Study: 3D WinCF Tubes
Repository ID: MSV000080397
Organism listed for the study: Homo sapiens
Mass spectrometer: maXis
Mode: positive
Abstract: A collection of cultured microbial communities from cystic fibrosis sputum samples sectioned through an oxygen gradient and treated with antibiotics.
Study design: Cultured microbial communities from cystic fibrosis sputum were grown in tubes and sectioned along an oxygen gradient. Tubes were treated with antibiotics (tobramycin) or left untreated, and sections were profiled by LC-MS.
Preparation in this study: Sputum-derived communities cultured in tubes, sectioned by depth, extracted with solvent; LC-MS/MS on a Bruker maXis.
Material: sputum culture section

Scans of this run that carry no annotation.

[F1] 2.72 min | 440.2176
{90.0750, 11} {106.0491, 11} {113.0753, 12} {115.0477, 11} {127.0848, 10} {139.1212, 12} {143.1122, 10} {154.0567, 14} {155.0872, 10} {167.1232, 12} {177.9083, 11} {178.1338, 11} {197.1433, 15} {198.1187, 10} {199.0684, 10} {218.1046, 12} {233.0649, 100} {241.1486, 13} {263.9685, 11} {280.0885, 11} {295.0894, 11} {309.0539, 12} {318.0299, 13} {328.0159, 13} {329.1510, 10} {361.6961, 11} {427.7995, 11} {429.2028, 11}

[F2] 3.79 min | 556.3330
{86.0937, 17} {98.0576, 23} {140.0749, 12} {156.1532, 11} {170.2007, 11} {183.1471, 20} {183.1758, 13} {185.0901, 20} {201.1205, 15} {202.1213, 12} {206.7651, 11} {211.1425, 21} {213.0839, 100} {213.1539, 12} {214.0880, 21} {215.0942, 14} {217.8671, 11} {220.8762, 11} {229.1154, 39} {231.1663, 25} {326.1714, 56} {327.1721, 15} {411.2573, 20} {412.2659, 12} {439.2531, 15} {443.2520, 11} {445.2811, 11} {556.3359, 14}

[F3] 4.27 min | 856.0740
{120.9841, 14} {128.9570, 15} {134.9996, 13} {147.0125, 16} {173.0812, 16} {196.0619, 13} {211.1357, 13} {217.1164, 100} {218.1266, 27} {227.1751, 11} {232.0853, 16} {249.1604, 17} {277.1476, 22} {330.2061, 13} {365.1943, 12} {371.9187, 16} {461.2703, 13} {475.3287, 13} {518.8063, 12} {519.2885, 15} {542.9016, 16} {604.3566, 14} {616.7397, 12} {639.0453, 11} {648.3356, 12} {694.0477, 13} {708.2707, 11} {755.8990, 14}

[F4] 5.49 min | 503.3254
{110.0663, 11} {120.1024, 11} {124.1578, 12} {131.0013, 10} {166.1532, 8} {213.8482, 8} {229.0156, 8} {232.9372, 10} {242.9642, 11} {244.1680, 100} {245.1732, 20} {246.1709, 9} {256.8152, 10} {259.1301, 8} {260.1071, 10} {260.1631, 79} {260.2032, 13} {261.1616, 20} {278.9753, 9} {317.0736, 10} {327.8829, 10} {328.1781, 12} {332.0284, 9} {352.9109, 9} {392.2202, 8} {410.1731, 9} {413.1053, 10} {464.0755, 9}

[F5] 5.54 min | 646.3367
{176.0596, 7} {183.1460, 8} {184.0780, 9} {236.9958, 8} {245.0103, 8} {260.1624, 100} {261.1658, 19} {262.1762, 14} {275.0278, 6} {277.1782, 7} {296.1214, 7} {390.9531, 7} {404.8394, 8} {409.1578, 8} {412.8343, 8} {422.0173, 7} {452.1657, 7} {456.7978, 6} {461.5005, 10} {470.3442, 8} {491.0240, 7} {493.9224, 8} {501.9381, 6} {518.0410, 9} {534.9175, 10} {576.0380, 6} {587.2134, 7} {629.1882, 6}

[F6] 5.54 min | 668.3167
{58.9991, 10} {107.9636, 11} {168.0315, 12} {174.0868, 12} {218.0752, 13} {284.1621, 9} {297.9819, 10} {334.9868, 14} {336.0501, 12} {357.8236, 9} {360.1689, 25} {367.1683, 9} {384.0150, 12} {406.2607, 9} {409.1624, 100} {410.1621, 41} {415.8850, 10} {423.1166, 11} {432.9296, 11} {443.1396, 14} {452.0051, 9} {454.8242, 9} {462.7398, 10} {489.9453, 11} {501.2525, 12} {526.3086, 12} {539.0543, 10} {621.8348, 10}

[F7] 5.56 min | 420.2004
{119.0478, 21} {120.0391, 13} {129.0525, 32} {132.0751, 12} {142.9433, 14} {147.0655, 12} {154.9407, 13} {162.0733, 15} {164.0292, 27} {172.8719, 19} {175.0606, 38} {188.0670, 24} {189.0552, 16} {191.0538, 13} {193.0643, 18} {207.0337, 22} {213.0696, 14} {214.0865, 29} {216.1333, 14} {266.1272, 12} {274.1418, 12} {276.1560, 100} {276.2094, 13} {286.1865, 14} {320.0112, 14} {322.0269, 15} {360.1679, 21} {388.1635, 15}

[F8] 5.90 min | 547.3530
{102.0866, 8} {116.0136, 8} {121.0673, 7} {173.9536, 9} {176.0651, 10} {177.0663, 7} {184.0810, 10} {218.9306, 9} {252.0652, 8} {274.0598, 9} {274.1786, 100} {275.1814, 18} {282.1420, 9} {285.8976, 8} {286.1834, 7} {288.1981, 8} {291.9223, 10} {301.0305, 7} {313.1511, 8} {317.2119, 9} {359.2206, 9} {378.1789, 9} {378.7784, 9} {397.1690, 8} {397.8269, 8} {431.2278, 10} {505.1463, 8} {529.1865, 9}

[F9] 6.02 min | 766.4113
{140.0701, 9} {164.0101, 6} {172.0313, 8} {184.0700, 7} {192.7881, 5} {204.0837, 6} {218.0958, 6} {308.0447, 5} {315.7367, 6} {350.0000, 6} {352.2060, 15} {352.2723, 7} {357.0682, 6} {376.3520, 5} {414.2574, 6} {437.1917, 100} {437.2399, 9} {438.1967, 37} {438.2523, 5} {439.1998, 15} {507.3641, 7} {511.1010, 6} {547.0362, 8} {552.7280, 6} {554.9503, 5} {605.2069, 5} {661.0361, 6} {677.1256, 5}

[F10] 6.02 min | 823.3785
{147.0558, 10} {163.0365, 6} {187.0950, 11} {264.2527, 9} {281.1375, 11} {343.1240, 8} {358.2073, 7} {387.1927, 7} {403.2212, 7} {409.1106, 9} {409.1783, 7} {409.7703, 11} {411.2364, 6} {416.2180, 7} {423.2066, 8} {425.1555, 10} {437.1903, 100} {438.1960, 45} {440.1943, 7} {442.0272, 7} {471.1595, 9} {511.1100, 8} {571.2102, 6} {574.9984, 7} {590.6242, 6} {699.2418, 9} {711.7770, 9} {729.4726, 8}

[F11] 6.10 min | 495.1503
{184.0691, 12} {221.0327, 12} {253.8577, 12} {256.0097, 8} {259.0595, 12} {263.0500, 13} {265.2685, 11} {302.2213, 11} {307.0860, 11} {313.1810, 9} {326.7929, 5} {355.2787, 7} {416.1451, 12} {437.1937, 100} {437.4044, 5} {438.1956, 15} {438.2555, 12} {438.2904, 8} {439.1981, 23} {451.1730, 8} {453.1725, 13} {471.1632, 15} {486.3264, 10}

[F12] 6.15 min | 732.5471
{115.0750, 13} {117.0887, 29} {147.0535, 15} {174.1185, 12} {175.1315, 25} {184.0684, 61} {185.0760, 17} {233.1767, 12} {234.1755, 14} {258.1103, 12} {270.1084, 16} {273.1423, 14} {283.9513, 13} {290.2907, 12} {291.7660, 13} {309.2324, 12} {327.2228, 14} {357.1624, 14} {378.6969, 12} {384.2141, 13} {436.1416, 12} {437.1922, 100} {438.1935, 14} {555.9393, 15} {573.2032, 12} {590.5233, 12} {715.5034, 13} {716.2663, 12}

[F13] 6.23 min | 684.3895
{81.0831, 14} {128.9546, 11} {235.9595, 8} {240.0569, 8} {270.1828, 100} {270.2486, 11} {270.9746, 11} {271.1832, 31} {272.1959, 22} {272.2556, 9} {273.2026, 14} {290.9344, 7} {292.0238, 9} {306.9396, 8} {310.1697, 11} {353.2468, 8} {397.0020, 8} {435.2449, 12} {437.1849, 13} {437.2421, 8} {539.1235, 9} {569.4062, 10} {584.1825, 9} {584.2401, 9} {597.1547, 10} {603.0374, 8} {627.3994, 9} {629.3578, 8}

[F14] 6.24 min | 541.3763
{130.9853, 4} {159.0616, 4} {162.0480, 2} {180.9546, 3} {213.0580, 3} {242.9052, 3} {245.1535, 3} {245.9011, 4} {250.1275, 3} {262.7296, 4} {270.1835, 100} {270.2226, 5} {271.1876, 25} {271.2496, 5} {271.8360, 3} {272.1984, 98} {272.2515, 7} {273.1617, 4} {273.2005, 26} {273.3129, 3} {274.2049, 3} {282.9637, 4} {323.2519, 3} {336.1631, 3} {350.8894, 3} {357.1846, 3} {437.1819, 4} {454.0022, 3}

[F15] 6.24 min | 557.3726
{111.0361, 3} {143.0883, 3} {159.9946, 3} {162.0404, 3} {183.1272, 4} {186.9047, 3} {227.8466, 3} {242.0631, 3} {263.9361, 3} {264.2624, 3} {270.1837, 100} {271.1873, 17} {272.2009, 68} {273.2008, 11} {284.1942, 4} {286.1792, 5} {287.1813, 3} {288.0593, 3} {288.1572, 3} {288.1946, 96} {289.1960, 20} {290.2071, 5} {292.1660, 3} {376.8304, 2} {386.8133, 3} {437.1673, 3} {496.2402, 4} {497.0731, 3}

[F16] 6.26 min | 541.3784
{57.9395, 3} {123.1519, 3} {152.0933, 4} {186.0848, 3} {205.9938, 4} {216.9757, 3} {238.8725, 3} {246.9153, 3} {253.1106, 3} {259.1203, 3} {269.1941, 3} {270.1830, 81} {271.1121, 3} {271.1868, 27} {271.2332, 3} {271.9769, 3} {272.1103, 3} {272.1990, 100} {272.8103, 3} {273.2010, 16} {274.2030, 4} {275.1564, 3} {288.1980, 4} {316.2703, 3} {328.1958, 3} {341.0172, 4} {390.1634, 3} {401.2078, 3}

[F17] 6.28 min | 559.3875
{159.0706, 3} {270.1834, 43} {271.1861, 13} {272.1990, 100} {273.2021, 22} {274.2014, 2} {288.1938, 94} {289.1979, 16} {290.2063, 5}

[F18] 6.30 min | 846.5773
{104.1030, 7} {115.0371, 7} {188.8449, 8} {210.1087, 6} {218.9541, 6} {220.0674, 6} {227.1721, 8} {238.2494, 7} {253.7850, 7} {255.8667, 6} {270.1852, 30} {271.1855, 6} {272.1996, 30} {273.2002, 11} {277.9203, 7} {286.1732, 7} {288.1947, 100} {289.1947, 31} {290.1920, 8} {293.2075, 7} {436.0959, 6} {565.8355, 8} {576.3726, 6} {618.5383, 7} {628.0424, 7} {651.0314, 6} {661.6147, 7} {778.8347, 11}

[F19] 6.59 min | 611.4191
{111.0424, 12} {121.0606, 8} {152.0811, 9} {164.9101, 9} {184.0242, 10} {225.1451, 9} {242.8898, 8} {245.0820, 7} {247.8910, 8} {253.0159, 8} {255.9747, 7} {296.2008, 14} {296.3269, 13} {297.1954, 8} {298.2153, 100} {298.2567, 11} {299.2190, 18} {300.1892, 9} {314.2083, 84} {315.2113, 46} {334.7396, 9} {375.0883, 11} {382.7541, 7} {396.1313, 11} {425.4222, 7} {481.7691, 8} {498.2490, 27} {521.1362, 9}

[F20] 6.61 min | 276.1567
{104.0471, 5} {119.0676, 5} {129.0544, 5} {132.0431, 7} {132.0760, 4} {133.0478, 6} {144.0434, 4} {146.0573, 33} {147.0418, 7} {147.0635, 33} {160.0362, 4} {160.0725, 4} {174.0536, 17} {175.0604, 100} {176.0633, 20} {178.0453, 5} {178.0816, 5} {187.0568, 7} {188.0676, 34} {188.1296, 5} {189.0733, 12} {191.0859, 6} {202.0836, 32} {202.1174, 5} {203.0911, 5} {216.0926, 5} {274.1760, 21} {276.1582, 9}

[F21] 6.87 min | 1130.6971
{185.0855, 2} {191.2372, 2} {216.0587, 3} {306.7655, 2} {308.2956, 3} {338.9059, 2} {339.2018, 3} {339.2892, 29} {340.2933, 13} {341.3036, 3} {419.2570, 4} {430.2163, 3} {438.2569, 2} {462.2972, 13} {463.3016, 4} {473.8732, 2} {480.3076, 100} {481.0535, 2} {481.3097, 40} {482.3078, 7} {482.3607, 15} {483.3310, 3} {483.3678, 2} {520.4373, 2} {564.5117, 3} {673.3613, 3} {674.3930, 2} {695.3607, 3}

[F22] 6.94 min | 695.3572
{184.0729, 26} {188.9980, 10} {212.0497, 9} {217.0287, 9} {227.1123, 16} {239.1894, 10} {240.0880, 12} {248.0947, 15} {251.0480, 14} {264.2789, 9} {271.2303, 13} {286.1834, 13} {287.1764, 12} {304.2641, 12} {313.2725, 12} {351.2400, 9} {360.1443, 11} {364.0026, 9} {407.1807, 13} {437.1637, 10} {439.2944, 13} {497.1891, 10} {498.2490, 12} {525.2240, 100} {525.3007, 12} {526.2289, 10} {527.2244, 11} {695.3528, 51}

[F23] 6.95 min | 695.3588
{109.1008, 14} {138.0449, 10} {168.0637, 15} {186.1204, 11} {204.0812, 12} {208.9406, 12} {215.1031, 17} {238.8453, 12} {251.0443, 16} {264.2693, 12} {280.1888, 12} {339.1555, 12} {350.2461, 15} {371.1681, 11} {371.2217, 12} {379.1607, 29} {398.2078, 11} {414.1367, 14} {424.2427, 11} {433.9485, 12} {502.8436, 11} {525.2272, 100} {525.3113, 12} {526.2337, 62} {526.7383, 12} {527.2832, 11} {693.2056, 14} {695.3560, 30}

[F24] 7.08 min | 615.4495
{67.0765, 12} {83.0805, 12} {126.0522, 13} {132.9883, 10} {175.1218, 11} {205.1899, 12} {234.9193, 13} {264.2592, 12} {274.8861, 12} {288.9203, 12} {298.2164, 24} {300.2312, 27} {309.1307, 13} {316.2223, 23} {317.2275, 15} {335.0669, 11} {340.2281, 10} {341.1126, 12} {341.2349, 14} {341.3032, 100} {341.3675, 13} {342.3217, 12} {367.3359, 12} {371.1559, 11} {421.2662, 16} {435.0997, 11} {557.1647, 11} {577.5228, 13}

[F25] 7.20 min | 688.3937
{121.0626, 11} {169.0456, 15} {171.1270, 11} {184.0670, 13} {184.8797, 12} {225.1434, 11} {258.1001, 11} {315.1033, 75} {316.1022, 19} {333.1147, 14} {365.1365, 12} {377.1888, 11} {395.2741, 100} {396.2762, 28} {430.1868, 14} {482.9383, 12} {503.2511, 23} {504.2445, 14} {517.2621, 18} {541.3329, 23} {546.9191, 11} {549.4800, 34} {550.5038, 14} {550.5152, 18} {591.1694, 11} {647.3476, 12} {686.6189, 11} {688.3934, 57}

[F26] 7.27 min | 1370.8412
{121.1044, 7} {137.1320, 6} {147.0639, 8} {153.1261, 11} {171.1347, 11} {179.1383, 7} {189.1485, 19} {190.1465, 10} {197.1499, 17} {198.1540, 7} {239.0816, 8} {257.1031, 10} {293.1216, 41} {294.1320, 9} {299.1672, 7} {311.1474, 6} {385.2934, 100} {385.3722, 6} {386.2965, 31} {495.3306, 6} {513.3508, 6} {531.3519, 16} {677.4083, 6} {678.4120, 8} {694.4402, 17} {695.4331, 12} {699.3885, 34} {700.3835, 9}

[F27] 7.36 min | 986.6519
{124.0758, 2} {142.0227, 3} {155.0100, 2} {311.3118, 3} {320.2389, 2} {341.3039, 25} {341.3920, 3} {342.3030, 10} {379.1883, 4} {389.0493, 3} {391.3190, 3} {419.3714, 3} {421.2650, 9} {422.2603, 2} {456.9596, 4} {463.5402, 3} {464.3116, 23} {465.3146, 12} {468.0838, 2} {481.2344, 3} {482.3242, 100} {483.3275, 25} {484.3238, 5} {484.3651, 2} {485.3319, 3} {504.3110, 5} {528.3404, 3} {543.2212, 2}

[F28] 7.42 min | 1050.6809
{98.9750, 5} {104.1049, 13} {104.1252, 6} {197.8920, 4} {274.1647, 4} {487.2771, 10} {487.4183, 5} {488.2614, 4} {489.2810, 4} {524.3685, 12} {542.8547, 4} {543.2864, 9} {546.3528, 100} {546.9881, 5} {547.3537, 35} {548.3567, 10} {549.2970, 43} {549.3901, 4} {549.5760, 4} {550.1696, 4} {550.2987, 10} {550.4261, 5} {561.2827, 10} {562.2952, 6} {589.2286, 4} {720.4960, 4} {734.5496, 4} {757.5627, 4}

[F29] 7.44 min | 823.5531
{99.0759, 16} {164.0099, 11} {184.0706, 16} {204.0835, 12} {234.9862, 13} {265.2649, 10} {292.0133, 11} {327.2095, 9} {357.1840, 13} {381.2499, 11} {431.1731, 10} {447.8007, 14} {449.3796, 9} {474.3013, 10} {483.5197, 10} {527.3142, 100} {528.3195, 36} {529.3134, 18} {546.3517, 11} {549.2930, 22} {565.5177, 11} {575.4794, 13} {597.3873, 12} {777.5023, 10} {782.1266, 14} {785.9841, 10} {805.4988, 10} {820.9410, 10}

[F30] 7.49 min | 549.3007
{104.1026, 18} {107.9637, 14} {121.0585, 14} {123.8767, 13} {125.0010, 16} {125.0588, 16} {127.1483, 15} {146.9779, 15} {149.0127, 16} {184.0785, 14} {213.0031, 13} {215.1059, 14} {247.2092, 15} {251.9988, 13} {261.1589, 15} {288.2013, 15} {291.2365, 17} {300.9994, 13} {307.2186, 16} {341.3186, 14} {367.9233, 15} {379.1681, 100} {379.2349, 20} {380.0522, 15} {380.1712, 17} {487.2776, 33} {547.2645, 13} {547.3577, 13}

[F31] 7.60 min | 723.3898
{135.1196, 11} {146.0065, 12} {180.1798, 10} {184.0708, 54} {185.0749, 9} {226.9472, 10} {229.9910, 9} {233.1068, 11} {251.0715, 10} {339.2853, 8} {407.2147, 12} {411.1676, 12} {417.4151, 13} {483.3539, 11} {524.3446, 11} {525.2266, 100} {526.2303, 27} {527.2757, 9} {538.2743, 12} {540.2593, 9} {553.2546, 22} {564.2092, 12} {579.5291, 18} {589.2333, 8} {606.5767, 9} {667.4709, 15} {720.4479, 9} {723.3952, 18}

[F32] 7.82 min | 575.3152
{89.0535, 8} {104.9882, 10} {124.0825, 12} {127.0362, 9} {145.9899, 7} {149.0141, 11} {166.0507, 9} {177.1588, 10} {206.0053, 9} {211.1271, 9} {215.1233, 8} {216.1187, 7} {216.1451, 14} {220.0497, 10} {233.1129, 19} {239.0909, 9} {251.1380, 10} {253.1235, 8} {265.1747, 7} {286.1765, 9} {287.1425, 8} {314.8403, 7} {379.1688, 100} {379.2193, 9} {380.1752, 18} {381.1665, 10} {457.2742, 10} {554.3139, 9}

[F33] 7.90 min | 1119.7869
{222.2581, 4} {233.1066, 6} {257.2774, 4} {260.1680, 4} {275.9025, 4} {336.0468, 4} {381.2627, 4} {386.2822, 4} {403.2417, 100} {403.4531, 4} {404.2447, 25} {405.2400, 4} {603.2431, 4} {743.5975, 4} {756.5524, 4} {757.5512, 7} {757.6657, 5} {758.5538, 11} {758.6154, 5} {760.4755, 6} {761.5121, 16} {762.5139, 14} {762.5657, 7} {763.5161, 4} {767.5880, 4} {810.6146, 4} {841.4663, 5} {852.6675, 4}

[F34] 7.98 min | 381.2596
{78.9351, 8} {80.9686, 7} {81.0670, 10} {105.0659, 9} {107.0793, 7} {111.0361, 6} {111.8588, 6} {121.0978, 8} {133.0915, 7} {135.1141, 7} {141.0648, 7} {146.1004, 7} {147.1210, 9} {159.1158, 7} {170.1073, 9} {175.1429, 6} {182.0797, 16} {183.0955, 8} {184.0685, 11} {195.0887, 8} {197.0931, 8} {203.1703, 6} {203.1902, 6} {239.0201, 7} {255.1453, 7} {264.2639, 6} {292.2652, 6} {379.3084, 100}

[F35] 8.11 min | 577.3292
{104.9902, 10} {117.0931, 12} {138.8986, 10} {149.0187, 14} {175.1272, 9} {191.1796, 10} {195.0693, 8} {202.1091, 9} {207.9960, 9} {215.0970, 15} {233.1086, 16} {239.9153, 10} {240.1217, 12} {243.1346, 9} {261.1404, 11} {321.2322, 8} {342.7928, 10} {350.2345, 8} {361.1746, 8} {379.1684, 100} {379.2301, 10} {380.1773, 17} {380.2496, 12} {397.1686, 8} {407.2004, 38} {410.2575, 9} {458.3544, 8} {577.3296, 20}

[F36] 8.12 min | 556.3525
{88.9728, 10} {99.0661, 9} {138.0517, 9} {151.9438, 12} {153.1297, 10} {160.0324, 10} {169.0447, 29} {175.0693, 11} {187.0567, 15} {188.0670, 9} {211.1272, 72} {212.1247, 9} {239.1598, 35} {239.2034, 11} {259.1940, 9} {357.1856, 50} {358.1881, 17} {359.1835, 12} {385.2195, 40} {406.7699, 9} {407.1348, 13} {409.2898, 100} {409.3801, 10} {410.2932, 51} {451.3097, 12} {478.0239, 9} {516.2961, 9} {556.3511, 67}

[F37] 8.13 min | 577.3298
{104.9898, 15} {105.0646, 11} {108.0855, 12} {122.0294, 15} {132.0980, 10} {140.0650, 13} {149.0185, 12} {222.8897, 13} {239.2292, 10} {243.1315, 10} {254.2411, 10} {258.0782, 11} {270.7882, 13} {282.1384, 10} {293.2958, 10} {315.1613, 10} {379.1683, 100} {379.3690, 14} {380.1731, 20} {395.3482, 16} {407.1985, 30} {408.2038, 11} {409.2112, 10} {493.5030, 10} {515.3119, 10} {568.2116, 10} {574.4781, 12} {575.4086, 14}

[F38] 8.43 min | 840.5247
{71.8814, 15} {81.0652, 13} {91.0360, 20} {146.9820, 13} {184.0713, 100} {208.0045, 16} {285.9612, 14} {421.3031, 13} {441.2419, 12} {495.4066, 15} {536.4314, 15} {569.1265, 12} {578.5214, 20} {579.0480, 12} {599.4938, 12} {603.4672, 13} {635.5322, 16} {681.5087, 13} {703.6646, 17} {717.5006, 15} {777.9911, 13} {782.5057, 22} {782.5637, 28} {782.6257, 17} {783.5400, 15} {783.5750, 25} {820.4124, 14} {837.6367, 16}

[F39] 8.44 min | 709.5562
{161.1282, 10} {164.0050, 9} {179.0609, 9} {184.0728, 19} {261.1242, 12} {310.8283, 11} {315.2636, 11} {353.2648, 100} {354.2659, 40} {355.2708, 11} {374.3763, 13} {378.3022, 9} {378.3345, 11} {379.2825, 79} {380.2838, 33} {380.3502, 9} {381.2776, 9} {386.3483, 11} {408.1341, 11} {563.5440, 11} {566.3933, 9} {568.3464, 9} {571.4781, 10} {626.4140, 10} {647.4549, 10} {650.6507, 12} {695.5408, 9} {707.3375, 11}

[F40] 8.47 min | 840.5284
{86.0936, 14} {104.1029, 11} {136.9815, 12} {149.1387, 13} {151.1117, 10} {184.0703, 100} {185.0683, 15} {195.1330, 11} {313.2581, 11} {318.1963, 11} {477.2110, 12} {495.1732, 11} {547.4447, 11} {576.5150, 12} {578.5264, 15} {579.5259, 13} {599.4973, 13} {654.5453, 15} {655.5668, 11} {659.4930, 10} {659.5825, 10} {723.4938, 15} {724.4798, 12} {782.5644, 26} {783.5604, 32} {836.6970, 11} {838.5035, 10} {840.5226, 10}

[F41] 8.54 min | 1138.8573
{86.0938, 8} {140.0845, 6} {160.0956, 9} {184.0838, 6} {252.2674, 8} {312.2535, 6} {553.3182, 6} {618.5143, 6} {628.5466, 6} {689.6304, 6} {723.4978, 17} {724.5105, 8} {756.5618, 8} {757.5471, 8} {761.5726, 6} {778.6527, 6} {779.5405, 8} {782.5720, 100} {783.5713, 58} {784.5746, 20} {785.5622, 8} {810.6076, 7} {811.6006, 9} {812.6147, 5} {832.5642, 5} {854.6841, 6} {878.6017, 8} {913.5733, 6}

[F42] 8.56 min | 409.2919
{82.0618, 10} {97.0974, 17} {104.1011, 14} {124.9979, 20} {137.1354, 9} {143.0030, 10} {151.9808, 12} {166.0842, 9} {171.1150, 9} {178.1287, 9} {182.0797, 9} {184.0769, 13} {189.1593, 11} {190.1011, 11} {191.0424, 12} {195.0862, 9} {199.0181, 13} {211.1290, 10} {216.9351, 9} {230.1031, 11} {230.9452, 11} {241.1550, 9} {256.1500, 9} {259.2359, 11} {278.3283, 9} {310.2122, 9} {407.3411, 100} {407.4418, 9}

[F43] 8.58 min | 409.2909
{95.0839, 14} {100.1097, 7} {110.0810, 5} {121.0980, 6} {131.0356, 7} {140.1056, 5} {154.8073, 6} {157.0788, 6} {168.9763, 7} {179.0851, 6} {181.0619, 7} {182.0813, 26} {183.0898, 5} {184.0674, 12} {195.0961, 8} {196.0957, 5} {211.1308, 6} {251.1634, 5} {265.2818, 5} {288.9647, 6} {294.9839, 5} {317.6759, 5} {346.7057, 7} {349.4206, 6} {407.0671, 5} {407.3401, 100} {407.4165, 6} {409.2943, 7}

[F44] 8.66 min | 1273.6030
{256.9554, 2} {308.1671, 2} {581.2440, 8} {582.3106, 2} {583.2542, 2} {608.3561, 2} {636.9216, 2} {637.3049, 100} {637.4456, 2} {638.3094, 35} {639.3118, 18} {640.3268, 3} {640.4096, 2} {659.2810, 2} {660.2991, 3} {782.6174, 2} {1273.6008, 3}

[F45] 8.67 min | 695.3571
{127.0049, 8} {133.0824, 10} {151.0117, 7} {157.1210, 9} {181.1447, 9} {184.0720, 20} {199.1022, 8} {258.7111, 9} {295.1134, 8} {393.0854, 16} {445.0378, 10} {467.7787, 11} {525.1872, 13} {526.1870, 22} {550.4827, 8} {581.2460, 40} {582.2448, 35} {583.2490, 11} {584.2839, 8} {620.9534, 10} {637.3055, 90} {637.3589, 10} {638.3022, 20} {639.3069, 9} {659.2860, 100} {660.3041, 12} {692.3137, 18} {693.3162, 8}

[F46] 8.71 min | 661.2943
{143.1050, 5} {158.9553, 4} {184.0646, 5} {260.1578, 5} {279.1245, 3} {302.1764, 6} {333.2393, 4} {379.2772, 9} {391.1671, 8} {396.0956, 5} {403.3211, 4} {491.3635, 4} {522.4553, 5} {523.4675, 5} {525.2194, 6} {535.2120, 6} {545.1085, 4} {551.3363, 7} {576.4057, 4} {643.4500, 5} {650.3314, 4} {658.2213, 4} {658.4271, 4} {658.5904, 4} {659.2835, 100} {659.4278, 4} {659.5244, 4} {661.2905, 24}

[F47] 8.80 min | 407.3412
{81.0653, 9} {86.0920, 7} {95.0785, 6} {120.0785, 7} {121.0783, 6} {124.9971, 6} {134.0152, 7} {164.8847, 7} {174.9958, 5} {181.0297, 7} {182.0815, 10} {184.0728, 12} {185.0803, 6} {195.0852, 7} {201.9257, 6} {205.1902, 5} {226.1038, 6} {235.1452, 6} {264.2596, 9} {265.0843, 7} {265.2688, 11} {266.9908, 6} {279.1813, 6} {324.0641, 7} {337.1849, 6} {374.2421, 6} {403.4612, 7} {407.3395, 100}

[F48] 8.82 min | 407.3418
{81.0691, 10} {94.0233, 8} {105.0690, 8} {120.0765, 9} {124.9991, 9} {149.1320, 9} {165.1047, 8} {166.0855, 10} {182.1150, 7} {184.0729, 20} {185.0050, 7} {185.0753, 7} {190.1535, 9} {202.0985, 9} {203.1738, 8} {204.1838, 9} {206.0031, 8} {206.1479, 9} {222.1905, 11} {222.2201, 9} {248.1610, 13} {250.1754, 13} {251.1859, 9} {264.2658, 22} {332.1995, 10} {344.3009, 10} {373.2014, 8} {407.3425, 100}

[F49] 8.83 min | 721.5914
{93.0677, 8} {99.0981, 8} {111.1119, 7} {115.9025, 7} {124.9987, 14} {139.1451, 7} {157.8299, 6} {184.0715, 100} {185.0764, 7} {186.0773, 9} {221.1723, 7} {221.2196, 7} {251.1733, 8} {262.1605, 6} {266.1716, 6} {275.1211, 6} {298.1889, 9} {305.2503, 6} {343.3167, 8} {408.3202, 7} {482.3816, 7} {575.6489, 7} {576.5075, 8} {577.5146, 45} {578.5145, 12} {578.6577, 7} {579.5226, 16} {721.5934, 24}

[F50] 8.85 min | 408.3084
{121.0851, 22} {124.9946, 26} {127.0232, 28} {128.1414, 28} {136.0822, 25} {146.9937, 22} {147.0587, 21} {147.1190, 24} {150.0925, 22} {171.0477, 29} {178.1195, 44} {182.0775, 23} {186.0258, 20} {192.1336, 21} {206.1172, 26} {206.1525, 20} {209.1019, 27} {221.1723, 26} {248.1557, 21} {250.1759, 100} {251.1898, 22} {264.2722, 21} {265.1690, 23} {266.1711, 34} {267.9928, 25} {278.1996, 22} {350.2653, 22} {391.3948, 21}

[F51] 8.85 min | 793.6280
{150.0861, 14} {164.1005, 8} {180.1005, 8} {184.0709, 100} {185.0751, 30} {186.0781, 12} {191.1426, 7} {192.1344, 7} {206.1489, 12} {220.1644, 23} {221.1741, 51} {222.1791, 23} {236.1612, 29} {237.1610, 10} {250.1775, 97} {251.1797, 10} {266.1700, 27} {267.2074, 7} {268.1751, 7} {362.2996, 13} {406.2956, 10} {408.3067, 34} {409.3121, 11} {603.5338, 10} {605.5496, 28} {606.5556, 23} {607.5628, 7} {789.6118, 11}
